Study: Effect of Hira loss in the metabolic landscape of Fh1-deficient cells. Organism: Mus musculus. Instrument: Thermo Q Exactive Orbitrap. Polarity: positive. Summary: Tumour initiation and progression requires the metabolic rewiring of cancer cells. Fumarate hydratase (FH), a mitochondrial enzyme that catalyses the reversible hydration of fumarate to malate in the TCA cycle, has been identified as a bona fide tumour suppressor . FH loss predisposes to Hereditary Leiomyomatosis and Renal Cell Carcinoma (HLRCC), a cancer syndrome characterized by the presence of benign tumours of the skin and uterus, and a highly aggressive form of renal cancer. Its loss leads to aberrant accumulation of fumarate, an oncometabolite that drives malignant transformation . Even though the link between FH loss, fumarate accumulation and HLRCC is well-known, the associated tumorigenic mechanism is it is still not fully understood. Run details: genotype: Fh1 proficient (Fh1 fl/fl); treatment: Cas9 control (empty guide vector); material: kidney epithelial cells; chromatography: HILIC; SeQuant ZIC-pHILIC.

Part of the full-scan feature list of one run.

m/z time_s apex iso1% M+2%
136.087 568 4.3e5 - -
130.086 568 3.9e5 - -
323.110 568 3.7e5 - -
138.066 568 3.4e5 - -
168.113 568 3.3e5 - -
308.090 568 3.0e5 - -
183.078 568 2.6e5 - -
212.055 568 2.5e5 - -
205.037 568 2.2e5 - -
383.217 569 2.0e6 - -
578.273 569 5.2e5 - -
312.116 569 4.4e5 - -
142.086 569 4.3e5 - -
166.086 569 4.2e5 - -
212.060 569 4.1e5 - -
86.096 569 3.3e5 - -
173.092 569 3.0e5 - -
405.199 569 2.6e5 - -
127.086 569 2.6e5 - -
275.258 569 2.5e5 - -
199.180 569 2.5e5 - -
212.014 569 2.4e5 - -
248.169 569 2.4e5 - -
212.133 569 2.3e5 - -
240.134 569 2.2e5 - -
349.117 570 2.2e6 13 -
241.154 570 1.0e6 - -
190.107 570 9.2e5 - -
156.083 570 7.9e5 - -
113.071 570 7.8e5 - -
130.050 570 6.9e5 - -
157.170 570 6.4e5 - -
229.118 570 4.7e5 - -
168.069 570 4.5e5 - -
298.096 570 4.5e5 - -
225.134 570 4.2e5 - -
198.123 570 4.0e5 - -
141.066 570 3.9e5 - -
186.221 570 3.6e5 - -
226.107 570 3.3e5 - -
537.165 570 3.2e5 31 -
402.143 571 9.3e5 14 -
156.071 571 6.3e5 - -
346.031 571 5.3e5 - -
305.251 571 4.9e5 - -
339.620 571 4.6e5 - -
232.118 571 3.5e5 - -
128.082 571 3.3e5 - -
245.149 571 3.0e5 - -
383.204 571 2.9e5 - -
213.112 571 2.7e5 - -
172.096 571 2.7e5 - -
136.062 571 2.7e5 - -
212.174 571 2.6e5 - -
111.092 571 2.6e5 - -
99.055 571 2.4e5 - -
249.123 571 2.3e5 - -
188.958 571 2.3e5 - -
400.243 572 2.3e6 - -
74.060 572 9.0e5 - -
86.060 572 8.2e5 - -
141.113 572 5.1e5 - -
158.154 572 4.4e5 - -
231.097 572 4.1e5 - -
126.102 572 4.1e5 - -
275.103 572 4.0e5 - -
231.123 572 4.0e5 - -
125.090 572 3.8e5 - -
89.071 572 3.5e5 - -
161.092 572 3.4e5 - -
486.280 572 3.2e5 - -
664.114 572 3.0e5 - -
135.101 572 2.7e5 - -
401.194 572 2.6e5 - -
505.221 572 2.5e5 - -
92.071 572 2.3e5 - -
180.102 572 2.2e5 - -
118.086 573 1.4e6 - -
330.008 573 1.3e6 - -
328.011 573 1.1e6 - -
276.195 573 6.5e5 - -
178.059 573 6.5e5 - -
149.023 573 6.4e5 - -
167.101 573 5.0e5 - -
136.021 573 4.7e5 - -
146.081 573 4.7e5 - -
406.202 573 4.5e5 - -
332.005 573 4.0e5 - -
353.206 573 4.0e5 - -
336.180 573 3.3e5 - -
217.107 573 3.2e5 - -
261.159 573 3.1e5 - -
189.123 573 3.1e5 - -
344.227 573 2.9e5 - -
130.159 573 2.8e5 - -
129.102 573 2.6e5 - -
106.086 573 2.5e5 - -
224.185 573 2.4e5 - -
414.259 573 2.3e5 - -
438.178 573 2.2e5 - -
258.153 573 2.2e5 - -
146.980 575 1.3e6 - -
84.044 575 1.2e6 - -
239.138 575 1.1e6 - -
156.082 575 7.4e5 - -
364.702 575 5.5e5 - -
111.117 575 5.4e5 - -
313.175 575 4.8e5 - -
309.128 575 4.4e5 - -
212.073 575 3.9e5 - -
128.070 575 3.7e5 - -
447.160 575 3.4e5 - -
332.185 575 3.3e5 - -
246.133 575 3.1e5 - -
205.143 575 3.1e5 - -
212.177 575 3.0e5 - -
385.196 575 2.7e5 - -
198.113 575 2.6e5 - -
279.159 576 5.9e5 - -
405.172 576 3.8e5 - -
98.984 576 3.7e5 - -
297.159 576 3.4e5 - -
323.174 577 1.4e6 - -
656.251 577 1.3e6 44 -
146.092 577 8.5e5 - -
125.107 577 3.8e5 - -
100.076 577 3.3e5 - -
190.117 577 3.2e5 - -
151.096 577 3.1e5 - -
388.253 577 2.7e5 - -
81.045 579 9.9e5 - -
207.159 579 8.2e5 - -
185.092 579 4.3e5 - -
109.076 579 4.0e5 - -
402.128 579 2.5e5 - -
634.269 579 2.4e5 - -
79.021 580 2.5e6 - -
293.145 580 1.1e6 - -
102.074 580 1.0e6 - -
212.112 580 6.7e5 - -
447.690 580 4.8e5 - -
405.209 580 4.7e5 - -
147.096 581 1.2e6 - -
340.153 581 1.0e6 - -
147.055 581 8.6e5 - -
130.065 581 6.2e5 - -
85.051 581 5.6e5 - -
206.140 581 2.4e5 - -
147.057 583 1.5e6 - -
147.088 583 1.2e6 - -
147.091 583 8.0e5 - -
151.048 584 1.2e6 - -
152.032 584 6.6e5 - -
131.047 585 2.5e6 - -
89.540 585 2.6e5 - -
130.058 586 1.4e6 - -
130.040 586 1.1e6 - -
112.039 586 5.9e5 - -
102.055 587 2.7e6 - -
85.052 587 8.4e5 - -
360.159 588 1.9e6 13 -
130.056 588 1.6e6 - -
131.056 588 1.1e6 - -
147.097 588 9.0e5 - -
80.049 588 5.7e5 - -
75.031 588 3.1e5 - -
380.145 590 7.6e5 - -
84.064 591 5.2e5 - -
388.253 591 2.6e5 - -
88.076 592 1.7e6 - -
185.032 592 7.7e5 - -
251.185 592 7.2e5 - -
147.055 592 6.1e5 - -
536.164 592 5.2e5 - -
315.127 592 5.1e5 - -
302.146 593 7.3e5 - -
316.126 593 5.3e5 - -
336.147 593 4.6e5 - -
212.071 593 4.5e5 - -
87.055 593 3.6e5 - -
190.118 594 7.7e5 - -
72.044 594 5.9e5 - -
370.233 594 3.4e5 - -
212.014 594 3.2e5 - -
224.185 594 2.9e5 - -
166.086 595 4.6e5 - -
472.264 595 4.2e5 - -
297.147 595 3.1e5 - -
416.055 596 4.9e5 - -
248.035 596 4.2e5 - -
129.102 596 3.8e5 - -
89.071 596 3.4e5 - -
283.121 596 3.4e5 - -
303.138 596 3.0e5 - -
246.181 598 6.6e5 - -
418.052 598 4.4e5 - -
131.081 598 4.1e5 - -
183.078 598 3.5e5 - -
244.118 598 2.9e5 - -
258.153 598 2.7e5 - -
